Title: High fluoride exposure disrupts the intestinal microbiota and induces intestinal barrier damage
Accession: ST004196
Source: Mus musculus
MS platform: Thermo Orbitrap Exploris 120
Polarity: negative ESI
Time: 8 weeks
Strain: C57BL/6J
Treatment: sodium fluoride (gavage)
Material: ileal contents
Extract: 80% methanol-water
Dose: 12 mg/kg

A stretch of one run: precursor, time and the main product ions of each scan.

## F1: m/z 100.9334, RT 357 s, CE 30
99.9257 1
100.9334 100

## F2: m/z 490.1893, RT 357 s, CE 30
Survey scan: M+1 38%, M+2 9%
99.9258 6
100.9334 40
116.9284 100
125.8727 2
141.9603 4
142.8758 6
142.9443 6
164.0716 7
186.9329 4
279.2328 10
280.2348 4
283.1095 8
335.0468 2
392.1675 5
410.1795 4
424.1574 3
428.1894 16
433.2631 9
454.1646 6
490.1914 3

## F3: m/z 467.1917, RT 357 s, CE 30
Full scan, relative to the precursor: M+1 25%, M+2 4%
51.9238 5
85.0286 3
96.9600 32
98.9558 7
100.9335 51
101.9334 12
103.0033 4
116.9283 100
117.9285 43
141.9604 3
142.9444 6
142.9592 3
143.9441 4
152.9956 5
180.0663 9
269.2477 19
270.2521 10
320.2587 3
321.2628 3
328.7155 2
347.1848 3
381.7430 2
387.1776 11
392.1111 2
404.1859 4
405.1915 34
409.2367 3
414.2489 2
419.1684 2
423.2014 3
431.1690 5
467.1969 5

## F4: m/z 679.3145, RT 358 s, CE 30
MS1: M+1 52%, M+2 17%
78.0962 2
100.9331 6
116.9282 64
117.9281 4
126.9493 3
140.0113 4
152.9954 2
154.9440 3
166.9913 2
170.9383 3
184.9542 10
192.9097 2
194.9386 2
198.9332 5
212.1053 2
212.9490 3
241.2177 2
256.9397 14
257.9383 2
274.9488 2
305.1660 2
465.2998 2
513.3007 3
541.2924 2
581.2902 4
599.3001 11
633.3047 7
643.2908 9
661.3051 3
679.3129 100

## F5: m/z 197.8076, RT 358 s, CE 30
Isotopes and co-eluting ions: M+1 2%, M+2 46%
160.8417 25
162.8387 63
197.8075 100

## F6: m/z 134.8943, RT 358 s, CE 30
134.8661 2
134.8943 100
134.9216 1

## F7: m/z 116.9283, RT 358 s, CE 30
99.9256 2
116.9282 100

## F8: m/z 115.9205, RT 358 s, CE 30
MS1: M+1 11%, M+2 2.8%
99.9256 5
115.9204 100

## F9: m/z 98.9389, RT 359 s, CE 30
97.9311 1
98.9068 1
98.9389 100
99.0086 1

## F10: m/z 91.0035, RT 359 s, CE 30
44.9981 100

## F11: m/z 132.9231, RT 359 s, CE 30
100.9334 24
115.9204 100
116.9201 3
132.9230 43

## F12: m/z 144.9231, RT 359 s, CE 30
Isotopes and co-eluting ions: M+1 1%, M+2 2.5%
100.9334 100
101.9334 2

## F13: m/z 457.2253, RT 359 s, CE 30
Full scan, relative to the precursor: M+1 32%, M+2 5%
100.9334 100
116.9285 4
154.9439 3
172.9545 8
383.1885 2

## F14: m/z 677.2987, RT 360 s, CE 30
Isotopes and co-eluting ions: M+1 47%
78.9589 2
100.9335 3
114.9337 2
116.9283 74
117.9282 2
126.9492 3
140.0114 8
142.9447 2
154.9440 4
170.9389 4
184.9544 12
194.9388 2
197.9263 5
198.9338 8
210.9326 2
212.9499 4
221.2135 2
241.2171 13
242.2204 2
255.2324 5
256.9391 19
511.2852 6
579.2800 5
597.2905 5
615.2953 10
630.5088 3
631.2907 8
631.4990 4
633.3042 3
641.2797 3
659.2886 15
677.2983 100

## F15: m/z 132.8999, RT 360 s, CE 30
100.9334 23
115.9204 100
116.9205 4
132.9000 56

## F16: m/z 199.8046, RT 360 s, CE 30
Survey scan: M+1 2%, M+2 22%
162.8388 45
164.8358 41
199.8046 100

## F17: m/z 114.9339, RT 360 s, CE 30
41.9984 1
97.9311 2
99.9256 5
114.9338 100

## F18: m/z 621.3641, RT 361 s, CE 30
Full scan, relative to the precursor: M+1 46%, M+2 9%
69.0417 2
71.0137 3
75.0086 7
85.0293 12
95.0136 3
99.0086 6
103.0034 5
113.0241 55
115.0035 2
116.9283 4
117.0192 4
129.0190 3
157.0138 4
175.0244 22
227.7949 4
445.3309 100
446.3350 7
559.3613 11
603.3301 3
621.3574 57

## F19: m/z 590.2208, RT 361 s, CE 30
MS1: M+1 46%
84.9384 7
99.9256 16
100.9334 100
116.9286 22
128.9277 9
139.9444 33
156.9236 30
165.8420 8
173.9818 7
199.9804 8
216.9593 15
217.9927 13
218.9748 26
255.2332 16
260.0005 13
305.7951 8
333.2097 12
384.0490 12
430.1470 17
437.0902 9
438.1745 14
444.2887 18
448.1543 11
466.1600 8
510.2148 9
521.4907 27
522.4931 15
554.2012 19
572.2060 31

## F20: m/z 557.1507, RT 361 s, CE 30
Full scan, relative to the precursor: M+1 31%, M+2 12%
80.9651 12
112.9370 2
113.0242 2
116.9283 3
128.0349 7
164.0712 8
165.0742 3
200.8584 100
201.8580 3
275.1034 2

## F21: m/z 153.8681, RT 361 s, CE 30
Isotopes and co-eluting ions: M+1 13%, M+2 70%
153.8682 100

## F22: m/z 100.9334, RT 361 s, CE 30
99.9255 1
100.9333 100

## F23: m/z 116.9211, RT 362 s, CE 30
99.9256 100

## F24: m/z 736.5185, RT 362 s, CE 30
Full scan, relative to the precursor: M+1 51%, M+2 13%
116.9284 1
152.9953 1
160.8415 1
277.2175 1
279.2344 2
675.5347 1
676.5341 1
687.5464 3
736.5171 100

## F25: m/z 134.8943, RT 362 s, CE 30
134.8662 2
134.8943 100
134.9154 1
134.9216 1

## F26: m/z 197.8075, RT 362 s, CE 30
160.8417 24
162.8387 65
197.8074 100

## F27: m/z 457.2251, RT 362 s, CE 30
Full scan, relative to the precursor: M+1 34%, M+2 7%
100.9333 100
101.9334 46
116.9286 4
154.9442 4
162.8386 8
172.9540 9
173.9547 6
384.1895 2
410.2065 3

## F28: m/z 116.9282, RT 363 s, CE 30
99.9256 2
116.9283 100

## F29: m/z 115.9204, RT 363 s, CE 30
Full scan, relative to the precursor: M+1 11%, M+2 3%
99.9256 4
115.9204 100

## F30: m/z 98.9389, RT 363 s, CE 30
97.9310 1
98.9070 1
98.9389 100
99.0087 1

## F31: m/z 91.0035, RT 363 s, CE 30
44.9981 100

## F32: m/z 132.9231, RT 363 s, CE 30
100.9334 22
115.9204 100
116.9203 3
132.9228 41

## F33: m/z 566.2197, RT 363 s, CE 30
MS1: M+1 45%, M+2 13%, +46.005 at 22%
84.9388 6
100.9334 100
113.0235 7
116.9284 27
128.9281 10
134.0610 7
139.9441 22
155.9392 6
156.9231 25
180.8899 57
181.8902 13
190.9807 8
216.9609 10
218.9756 24
261.9820 12
262.9634 6
274.0167 8
281.2480 22
298.0147 7
398.0702 9
406.1474 7
411.0771 14
414.1728 22
420.2893 25
424.1566 9
426.1716 13
442.1683 6
468.1974 10
484.1952 9
486.2054 12
504.2214 21
506.3232 10
520.2128 6
530.2013 18
548.2068 27
566.2198 14

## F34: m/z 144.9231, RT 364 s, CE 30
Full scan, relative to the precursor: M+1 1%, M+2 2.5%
100.9334 100

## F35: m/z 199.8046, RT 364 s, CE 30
162.8388 44
164.8358 39
199.8045 100

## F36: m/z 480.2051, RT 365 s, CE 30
100.9333 4
116.9283 12
214.0482 2
283.2632 100
418.2053 3
442.2950 3

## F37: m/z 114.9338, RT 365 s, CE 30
97.9313 2
99.9256 6
114.9338 100

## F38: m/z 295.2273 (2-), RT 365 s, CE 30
96.9602 2
100.9335 2
116.9280 1
132.9000 2
134.8944 40
144.9232 2
183.9448 1
227.9336 1
230.9854 1
250.8395 1
276.8197 7
277.2165 3
277.8199 2
295.2271 100
492.2426 1

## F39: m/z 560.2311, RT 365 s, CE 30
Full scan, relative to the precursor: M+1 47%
116.9283 100
202.8569 3
380.3499 5
525.2169 7

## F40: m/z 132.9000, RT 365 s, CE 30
100.9334 23
115.9205 100
116.9205 3
132.9001 45
